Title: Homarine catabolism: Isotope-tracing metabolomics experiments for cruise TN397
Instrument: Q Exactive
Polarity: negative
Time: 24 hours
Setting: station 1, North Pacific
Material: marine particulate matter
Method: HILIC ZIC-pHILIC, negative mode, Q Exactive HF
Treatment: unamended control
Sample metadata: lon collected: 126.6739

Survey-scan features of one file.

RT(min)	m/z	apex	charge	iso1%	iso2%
6.36	99.0553	5.0e4	-	-	-
6.36	248.9011	4.9e4	-	-	-
6.38	157.0114	5.3e4	-	-	-
6.39	174.0667	6.7e4	-	-	-
6.39	226.9343	5.5e4	-	-	-
6.39	199.1700	5.0e4	-	-	-
6.41	61.0015	3.8e5	-	-	-
6.41	115.0056	5.0e4	-	-	-
6.44	139.0616	5.5e4	-	-	-
6.44	61.0279	4.7e4	-	-	-
6.44	115.0139	4.3e4	-	-	-
6.47	239.1129	4.7e4	-	-	-
6.47	78.9177	4.5e4	-	-	-
6.48	213.0734	7.6e4	-	-	-
6.48	179.0569	6.2e4	-	-	-
6.48	141.0661	5.4e4	-	-	-
6.48	115.0503	4.8e4	-	-	-
6.48	117.0547	4.8e4	-	-	-
6.48	176.0936	4.5e4	-	-	-
6.50	93.0447	6.8e4	-	-	-
6.50	193.0727	6.1e4	-	-	-
6.50	218.1047	4.7e4	-	-	-
6.50	176.0824	4.7e4	-	-	-
6.50	96.0444	4.3e4	-	-	-
6.51	108.0444	4.6e4	-	-	-
6.53	204.0887	6.2e4	-	-	-
6.53	136.9475	4.8e4	-	-	-
6.55	119.0604	1.3e5	-	-	-
6.55	191.0934	9.0e4	-	-	-
6.55	178.0616	6.2e4	-	-	-
6.55	126.0299	5.4e4	-	-	-
6.55	117.0191	5.2e4	-	-	-
6.55	132.0387	4.8e4	-	-	-
6.55	205.0727	4.5e4	-	-	-
6.56	83.0433	5.2e4	-	-	-
6.59	98.9657	1.4e5	-	-	-
6.59	61.0430	5.4e4	-	-	-
6.62	214.0802	1.1e5	-	-	-
6.62	243.0623	5.5e4	-	-	-
6.64	95.9790	4.6e5	-	-	-
6.64	248.7666	5.2e4	-	-	-
6.65	61.0367	1.0e5	-	-	-
6.65	302.0009	6.1e4	-	-	-
6.65	336.3279	5.2e4	-	-	-
6.67	115.0291	9.2e4	-	-	-
6.67	126.9862	6.2e4	-	-	-
6.67	215.0097	5.4e4	-	-	-
6.67	222.9701	5.2e4	-	-	-
6.68	79.9562	8.2e4	-	-	-
6.68	154.0614	4.8e4	-	-	-
6.70	126.0299	5.7e4	-	-	-
6.70	238.1278	5.3e4	-	-	-
6.71	61.0269	1.0e5	-	-	-
6.71	134.0544	4.5e4	-	-	-
6.73	235.9535	6.6e4	-	-	-
6.73	337.9065	4.5e4	-	-	-
6.74	87.0440	4.0e5	-	-	-
6.74	144.0559	2.1e5	-	-	-
6.74	129.0377	1.2e5	-	-	-
6.74	203.0934	8.9e4	-	-	-
6.74	117.0197	8.2e4	-	-	-
6.74	228.0888	6.8e4	-	-	-
6.74	150.0301	5.8e4	-	-	-
6.74	121.0591	5.5e4	-	-	-
6.74	201.0891	5.2e4	-	-	-
6.74	155.0356	4.6e4	-	-	-
6.74	78.9177	4.6e4	-	-	-
6.76	111.0553	4.3e5	-	-	-
6.76	134.0350	4.3e5	-	-	-
6.76	66.0085	4.3e5	-	-	-
6.76	76.9868	3.7e5	-	-	-
6.76	93.0083	3.0e5	-	-	-
6.76	159.0292	2.3e5	-	-	-
6.76	104.0243	1.6e5	-	-	-
6.76	170.9962	1.1e5	-	-	-
6.76	94.0036	8.3e4	-	-	-
6.76	100.0029	6.4e4	-	-	-
6.76	83.0433	5.8e4	-	-	-
6.77	129.0184	5.6e4	-	-	-
6.77	147.0556	4.5e4	-	-	-
6.80	61.0042	1.2e5	-	-	-
6.80	214.0801	8.1e4	-	-	-
6.82	135.9701	1.0e5	-	-	-
6.85	148.0508	4.6e5	-	-	-
6.85	104.0243	1.2e5	-	-	-
6.85	146.0464	8.9e4	-	-	-
6.85	143.0354	5.8e4	-	-	-
6.85	149.0825	5.6e4	-	-	-
6.85	228.0889	5.4e4	-	-	-
6.85	85.0031	4.2e4	-	-	-
6.85	164.0571	4.2e4	-	-	-
6.87	131.0354	5.1e5	-	-	-
6.87	87.0440	3.7e5	-	-	-
6.87	213.0891	9.5e4	-	-	-
6.87	61.0269	9.2e4	-	-	-
6.87	119.0344	8.4e4	-	-	-
6.87	156.0559	8.0e4	-	-	-
6.87	147.0301	6.9e4	-	-	-
6.87	108.0444	6.3e4	-	-	-
6.87	112.0393	5.5e4	-	-	-
6.87	169.0515	4.7e4	-	-	-
6.87	115.0138	4.4e4	-	-	-
6.88	130.0864	1.7e5	-	-	-
6.90	117.0196	8.2e4	-	-	-
6.91	149.0542	5.0e4	-	-	-
6.93	76.9868	3.8e5	-	-	-
6.93	135.0667	1.7e5	-	-	-
6.93	82.9598	6.5e4	-	-	-
6.94	135.0303	1.4e5	-	-	-
6.94	96.0080	9.5e4	-	-	-
6.94	112.0506	8.2e4	-	-	-
6.94	96.0444	6.5e4	-	-	-
6.94	187.0732	5.9e4	-	-	-
6.94	191.0567	5.8e4	-	-	-
6.94	110.0713	4.6e4	-	-	-
6.96	96.9763	3.8e5	-	-	-
6.96	61.0358	1.2e5	-	-	-
6.96	155.0012	1.1e5	-	-	-
6.96	221.1545	4.5e4	-	-	-
6.99	139.0157	1.7e5	-	-	-
7.02	93.0334	2.6e5	-	-	-
7.02	61.0106	7.4e4	-	-	-
7.02	210.0784	6.0e4	-	-	-
7.02	155.0355	5.7e4	-	-	-
7.03	61.0175	4.5e5	-	-	-
7.03	248.7666	5.1e4	-	-	-
7.03	94.9308	5.0e4	-	-	-
7.05	115.0291	8.6e4	-	-	-
7.05	214.0813	6.7e4	-	-	-
7.05	143.0351	6.1e4	-	-	-
7.05	169.0513	4.6e4	-	-	-
7.06	84.0444	5.1e4	-	-	-
7.08	126.9862	4.6e4	-	-	-
7.09	152.0458	9.0e4	-	-	-
7.09	213.0889	6.9e4	-	-	-
7.09	80.0242	5.0e4	-	-	-
7.09	85.0031	4.5e4	-	-	-
7.09	96.0444	4.2e4	-	-	-
7.11	82.0287	4.3e5	-	-	-
7.11	204.0888	6.2e4	-	-	-
7.13	136.0507	4.9e5	1	7	-
7.13	139.0504	9.5e4	-	-	-
7.14	129.0548	4.9e4	-	-	-
7.16	121.0509	4.2e5	-	-	-
7.16	154.0614	5.8e4	-	-	-
7.17	174.0667	7.5e4	-	-	-
7.17	228.0889	6.0e4	-	-	-
7.17	150.0300	4.3e4	-	-	-
7.19	61.0430	5.8e4	-	-	-
7.20	172.9573	4.6e5	-	-	-
7.20	95.9750	9.8e4	-	-	-
7.20	173.9569	6.1e4	-	-	-
7.22	154.9466	1.5e5	-	-	-
7.22	174.9541	4.2e4	-	-	-
7.23	471.9436	9.0e4	-	-	-
7.23	61.0048	6.7e4	-	-	-
7.23	215.0096	5.2e4	-	-	-
7.26	61.0096	5.9e4	-	-	-
7.29	162.0414	2.5e5	-	-	-
7.29	146.0455	4.2e4	-	-	-
7.31	61.0359	1.0e5	-	-	-
7.31	129.0548	4.4e4	-	-	-
7.31	93.0194	4.3e4	-	-	-
7.32	68.0243	8.0e4	-	-	-
7.32	110.0237	6.4e4	-	-	-
7.32	203.0934	5.1e4	-	-	-
7.34	206.0465	5.3e4	-	-	-
7.34	88.9870	4.8e4	-	-	-
7.34	93.0276	4.8e4	-	-	-
7.35	61.0175	3.7e5	-	-	-
7.35	94.9307	6.0e4	-	-	-
7.35	248.7665	4.6e4	-	-	-
7.37	61.0041	1.3e5	-	-	-
7.37	85.0032	4.9e4	-	-	-
7.37	199.0734	4.3e4	-	-	-
7.39	165.0187	7.6e4	-	-	-
7.45	337.9063	5.6e4	-	-	-
7.46	61.0271	8.6e4	-	-	-
7.46	94.0400	7.2e4	-	-	-
7.46	117.0448	5.2e4	-	-	-
7.46	139.0617	4.4e4	-	-	-
7.48	61.0364	9.2e4	-	-	-
7.49	171.1384	5.1e4	-	-	-
7.51	61.0012	4.9e5	-	-	-
7.51	98.9657	1.6e5	-	-	-
7.51	214.0809	1.1e5	-	-	-
7.51	129.0296	5.1e4	-	-	-
7.52	116.0343	4.8e4	-	-	-
7.57	84.0080	2.3e5	-	-	-
7.57	76.0029	1.2e5	-	-	-
7.57	120.0193	1.1e5	-	-	-
7.57	87.0188	9.5e4	-	-	-
7.57	115.0390	8.0e4	-	-	-
7.57	184.0622	6.7e4	-	-	-
7.57	199.0735	5.3e4	-	-	-
7.57	109.9409	4.6e4	-	-	-
7.58	292.0050	1.1e5	-	-	-
7.58	237.9094	1.0e5	-	-	-
7.58	235.9117	1.0e5	-	-	-
7.58	157.0114	6.7e4	-	-	-
7.58	215.0097	5.6e4	-	-	-
7.60	202.0732	8.5e4	-	-	-
7.60	179.0568	7.2e4	-	-	-
7.60	204.0885	5.4e4	-	-	-
7.61	183.0671	8.1e4	-	-	-
7.61	213.0888	7.9e4	-	-	-
7.61	117.0911	6.7e4	-	-	-
7.61	147.0301	5.4e4	-	-	-
7.64	61.0430	8.0e4	-	-	-
7.64	115.0291	5.8e4	-	-	-
7.66	180.8415	2.3e5	-	-	-
7.66	176.9041	9.0e4	-	-	-
7.66	80.0107	7.4e4	-	-	-
7.66	203.0933	6.3e4	-	-	-
7.67	63.9994	1.1e5	-	-	-
7.67	284.2679	8.5e4	-	-	-
7.67	129.0548	5.3e4	-	-	-
7.69	76.9869	3.2e5	-	-	-
7.69	114.0186	1.3e5	-	-	-
7.69	107.0370	8.9e4	-	-	-
7.69	94.9127	8.6e4	-	-	-
7.70	61.0268	1.2e5	-	-	-
7.72	174.9060	7.9e4	-	-	-
7.72	330.8618	6.1e4	-	-	-
7.74	61.0359	1.4e5	-	-	-
7.74	290.0071	1.2e5	-	-	-
7.74	213.0731	9.6e4	-	-	-
7.74	266.7347	9.5e4	-	-	-
7.74	255.8819	7.5e4	-	-	-
7.74	228.0698	4.3e4	-	-	-
7.75	264.7368	1.5e5	-	-	-
7.75	61.0365	1.0e5	-	-	-
7.75	301.6835	7.6e4	-	-	-
7.77	80.9021	1.0e5	-	-	-
7.77	218.8959	7.9e4	-	-	-
7.78	262.7386	1.7e5	-	-	-
7.78	158.8442	7.6e4	-	-	-
7.78	162.8402	7.4e4	-	-	-
7.78	78.9552	7.4e4	-	-	-
7.78	253.8838	7.2e4	-	-	-
7.80	135.9699	5.5e4	-	-	-
7.83	76.9869	3.3e5	-	-	-
7.83	84.0192	1.9e5	-	-	-
7.84	61.0270	1.2e5	-	-	-
7.86	78.9047	1.1e5	-	-	-
7.86	141.0006	7.0e4	-	-	-
7.88	96.0080	1.1e5	-	-	-
7.88	80.9288	1.1e5	-	-	-
7.88	78.9304	1.1e5	-	-	-
7.88	101.0345	8.0e4	-	-	-
7.89	135.0667	4.8e5	-	-	-
7.89	146.0715	3.4e5	-	-	-
7.89	160.0622	3.3e5	-	-	-
7.89	200.0938	3.2e5	-	-	-
7.89	177.0776	3.1e5	-	-	-
7.89	134.0714	3.1e5	-	-	-
7.89	179.0570	2.9e5	-	-	-
7.89	173.0826	2.8e5	-	-	-
7.89	125.0346	2.2e5	-	-	-
7.89	190.0730	1.8e5	-	-	-
7.89	187.0620	1.8e5	-	-	-
7.89	127.0503	1.7e5	-	-	-
7.89	162.0777	1.6e5	-	-	-
7.89	61.0047	1.2e5	-	-	-
7.89	164.0459	1.2e5	-	-	-
7.89	165.0187	6.7e4	-	-	-
7.89	139.0616	6.0e4	-	-	-
7.91	124.0506	5.7e5	-	-	-
7.91	159.0669	5.7e5	-	-	-
7.91	110.0349	5.0e5	-	-	-
7.91	150.0665	4.8e5	-	-	-
7.91	95.0240	4.7e5	-	-	-
7.91	108.0556	4.7e5	-	-	-
7.91	108.0192	4.2e5	-	-	-
7.91	97.0396	4.2e5	-	-	-
7.91	162.0666	4.0e5	-	-	-
7.91	138.0664	4.0e5	-	-	-
7.91	149.0461	3.5e5	-	-	-
7.91	99.0189	3.3e5	-	-	-
7.91	96.0556	3.3e5	-	-	-
7.91	186.0780	3.2e5	-	-	-
7.91	172.0622	3.1e5	-	-	-
7.91	121.0397	3.0e5	-	-	-
7.91	119.0241	3.0e5	-	-	-
7.91	90.9702	2.9e5	-	-	-
7.91	189.0778	2.8e5	-	-	-
7.91	144.0559	2.7e5	-	-	-
7.91	93.0083	2.6e5	-	-	-
7.91	161.0460	2.6e5	-	-	-
7.91	202.0731	2.5e5	-	-	-
7.91	184.0624	2.4e5	-	-	-
7.91	133.0398	2.3e5	-	-	-
7.91	111.0190	2.2e5	-	-	-
7.91	116.0244	2.2e5	-	-	-
7.91	112.0396	2.1e5	-	-	-
7.91	198.0782	2.0e5	-	-	-
7.91	117.0193	2.0e5	-	-	-
7.91	160.0508	2.0e5	-	-	-
7.91	174.0779	2.0e5	-	-	-
7.91	178.0616	2.0e5	-	-	-
7.91	146.0352	1.8e5	-	-	-
7.91	104.0243	1.8e5	-	-	-
7.91	69.0082	1.8e5	-	-	-
7.91	152.0458	1.7e5	-	-	-
7.91	201.0778	1.7e5	-	-	-
7.91	216.0889	1.7e5	-	-	-
7.91	165.0775	1.7e5	-	-	-
7.91	135.0555	1.7e5	-	-	-
7.91	161.0825	1.6e5	-	-	-
7.91	94.0400	1.6e5	-	-	-
7.91	158.0464	1.5e5	-	-	-
7.91	149.0825	1.4e5	-	-	-
7.91	148.0621	1.3e5	-	-	-
7.91	193.0727	1.3e5	-	-	-
7.91	119.0605	1.1e5	-	-	-
7.91	139.0504	1.1e5	-	-	-
7.91	154.0614	1.0e5	-	-	-
7.91	164.0821	9.8e4	-	-	-
7.91	191.0569	9.1e4	-	-	-
7.91	93.0196	8.6e4	-	-	-
7.91	115.0503	8.1e4	-	-	-
7.91	110.0237	7.7e4	-	-	-
7.91	210.0781	7.6e4	-	-	-
7.91	112.0143	7.6e4	-	-	-
7.91	95.0604	7.5e4	-	-	-
7.91	188.0575	7.3e4	-	-	-
7.91	126.0300	6.7e4	-	-	-
7.92	80.9294	1.0e5	-	-	-
7.92	78.9310	8.2e4	-	-	-
7.94	303.8867	3.0e5	-	-	-
7.94	301.8888	2.7e5	-	-	-
7.94	301.6837	1.1e5	-	-	-
7.94	88.0029	1.0e5	-	-	-
7.95	182.8244	3.6e5	-	-	-
7.95	61.1153	3.1e5	-	-	-
7.95	178.8436	2.4e5	-	-	-
7.95	160.8423	1.6e5	-	-	-
7.95	277.9223	1.4e5	-	-	-
7.95	214.0814	1.0e5	-	-	-
7.95	174.9061	9.1e4	-	-	-
7.95	158.8443	9.1e4	-	-	-
7.97	197.9955	1.3e5	-	-	-
7.97	303.6815	1.0e5	-	-	-
7.97	95.9750	7.8e4	-	-	-
7.97	77.9685	7.5e4	-	-	-
7.98	279.9200	8.9e4	-	-	-
7.98	91.0389	8.0e4	-	-	-
8.00	178.0715	4.2e5	-	-	-
8.00	115.0754	2.4e5	-	-	-
8.00	78.8807	1.5e5	-	-	-
8.00	195.9975	1.2e5	-	-	-
8.00	108.0386	9.2e4	-	-	-
8.01	82.0287	5.2e5	-	-	-
8.01	116.0707	3.2e5	-	-	-
8.01	94.9127	1.8e5	-	-	-
8.01	76.0028	1.3e5	-	-	-
8.01	96.9106	1.3e5	-	-	-
8.01	73.0158	1.1e5	-	-	-
8.01	201.0777	6.7e4	-	-	-
8.03	96.9837	1.4e5	-	-	-
8.03	72.9919	9.1e4	-	-	-
8.03	98.0348	8.4e4	-	-	-
8.05	155.0012	2.2e5	-	-	-
8.05	150.0300	5.6e4	-	-	-
8.06	80.8773	2.0e5	-	-	-
8.06	210.0593	1.0e5	-	-	-
8.06	301.6836	9.7e4	-	-	-
8.06	123.7640	4.8e4	-	-	-
8.08	118.0401	4.0e5	-	-	-
8.08	163.0618	3.6e5	-	-	-
8.08	190.0729	1.1e5	-	-	-
8.08	80.9023	9.2e4	-	-	-
8.08	123.0190	7.9e4	-	-	-
8.08	87.0188	7.8e4	-	-	-
8.08	164.0459	7.2e4	-	-	-
8.08	185.0828	5.9e4	-	-	-
8.09	61.0032	1.4e5	-	-	-
8.09	80.9537	1.4e5	-	-	-
8.09	78.9543	1.2e5	-	-	-
8.09	78.9050	1.0e5	-	-	-
8.09	92.0324	6.6e4	-	-	-
8.09	158.0717	5.5e4	-	-	-
8.11	91.0210	2.3e5	-	-	-
8.11	202.0731	1.0e5	-	-	-
8.14	96.9763	5.0e5	-	-	-
8.14	61.0360	1.4e5	-	-	-
8.14	112.0394	6.4e4	-	-	-
8.14	123.0666	5.7e4	-	-	-
8.16	184.8224	1.4e5	-	-	-
8.17	180.8264	1.3e5	-	-	-
8.17	176.9041	1.2e5	-	-	-
8.17	61.0053	1.2e5	-	-	-
8.17	253.8836	1.0e5	-	-	-
8.17	157.0114	6.7e4	-	-	-
8.17	471.9435	6.5e4	-	-	-
8.17	154.0866	6.1e4	-	-	-
8.19	262.7387	1.2e5	-	-	-
8.19	356.8759	6.2e4	-	-	-
8.20	264.7369	1.6e5	-	-	-
8.20	80.8775	1.4e5	-	-	-
